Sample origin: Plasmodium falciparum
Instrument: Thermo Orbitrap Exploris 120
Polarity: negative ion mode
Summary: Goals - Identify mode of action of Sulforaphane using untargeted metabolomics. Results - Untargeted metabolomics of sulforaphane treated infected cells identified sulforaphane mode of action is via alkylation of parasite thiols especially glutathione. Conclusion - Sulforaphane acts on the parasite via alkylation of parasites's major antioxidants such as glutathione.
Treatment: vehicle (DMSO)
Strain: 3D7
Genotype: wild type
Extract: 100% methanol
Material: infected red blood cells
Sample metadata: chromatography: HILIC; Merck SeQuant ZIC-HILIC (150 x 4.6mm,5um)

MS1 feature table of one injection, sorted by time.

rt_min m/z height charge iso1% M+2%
18.40 107.934 3.2e5 - - -
18.40 463.665 1.5e5 - - -
18.40 401.664 1.2e5 - - -
18.40 306.076 1.1e5 - - -
18.40 288.156 8.3e4 - - -
18.40 461.667 7.9e4 - - -
18.41 383.698 5.8e5 - - -
18.41 374.732 5.0e5 - - -
18.41 198.865 4.3e5 - - -
18.41 392.698 3.4e5 - - -
18.41 381.700 2.5e5 - - -
18.41 314.729 2.1e5 - - -
18.41 474.628 2.0e5 - - -
18.41 744.555 2.0e5 - - -
18.41 132.868 2.0e5 - - -
18.41 472.630 1.9e5 - - -
18.41 310.733 1.8e5 - - -
18.41 483.629 1.4e5 - - -
18.41 795.559 1.3e5 - - -
18.41 253.086 1.3e5 - - -
18.41 396.694 1.3e5 - - -
18.41 134.865 1.2e5 - - -
18.41 563.561 8.3e4 - - -
18.41 726.581 7.0e4 - - -
18.41 136.863 6.9e4 - - -
18.41 268.167 6.9e4 - - -
18.41 844.571 6.9e4 1 84 -
18.41 872.602 6.6e4 - - -
18.41 804.576 6.5e4 - - -
18.41 467.661 6.4e4 - - -
18.43 292.767 7.3e5 - - -
18.43 105.936 6.8e5 - - -
18.43 301.767 6.5e5 - - -
18.43 385.696 4.1e5 - - -
18.43 298.761 1.8e5 - - -
18.43 307.761 1.8e5 - - -
18.43 387.694 1.6e5 - - -
18.43 476.626 1.3e5 - - -
18.43 289.796 8.0e4 - - -
18.43 470.632 7.9e4 - - -
18.45 296.763 6.3e5 - - -
18.45 305.763 5.6e5 - - -
18.45 207.830 3.2e5 - - -
18.45 589.328 1.1e5 - - -
18.45 870.587 8.7e4 - - -
18.46 871.655 9.5e4 1 70 -
18.49 849.606 6.2e5 - - -
18.49 847.591 2.2e5 - - -
18.49 134.866 7.0e4 - - -
18.49 209.828 6.8e4 - - -
18.49 91.176 6.4e4 - - -
18.51 834.587 1.2e5 1 53 -
18.51 91.040 8.6e4 - - -
18.54 745.560 1.1e5 - - -
18.55 123.045 8.3e4 - - -
18.55 93.020 7.4e4 - - -
18.60 93.034 1.6e5 - - -
18.61 847.655 1.9e5 1 60 -
18.63 850.609 2.0e5 - - -
18.70 861.670 6.4e4 - - -
18.80 93.020 7.7e4 - - -
18.86 123.902 5.7e5 - - -
18.90 123.902 5.9e5 - - -
18.93 98.949 7.5e5 - - -
18.98 93.020 7.7e4 - - -
19.05 100.946 5.2e5 - - -
19.08 777.454 1.6e5 1 51 -
19.08 132.992 6.7e4 - - -
19.16 93.020 6.9e4 - - -
19.18 273.076 6.5e4 - - -
19.19 123.902 4.9e5 - - -
19.21 448.230 1.1e5 - - -
19.33 93.020 7.3e4 - - -
19.44 93.020 6.5e4 - - -
19.48 114.936 7.1e5 - - -
19.62 114.936 6.9e5 - - -
19.76 114.936 5.9e5 - - -
19.85 93.020 9.5e4 - - -
19.92 93.020 7.1e4 - - -
19.97 451.348 6.7e4 - - -
20.03 451.312 7.4e4 - - -
20.06 114.936 5.1e5 - - -
20.35 114.936 4.9e5 - - -
20.35 93.020 7.3e4 - - -
20.41 114.936 4.7e5 - - -
20.47 93.020 8.0e4 - - -
20.49 451.350 6.6e4 - - -
20.73 93.021 9.0e4 - - -
20.76 114.936 4.4e5 - - -
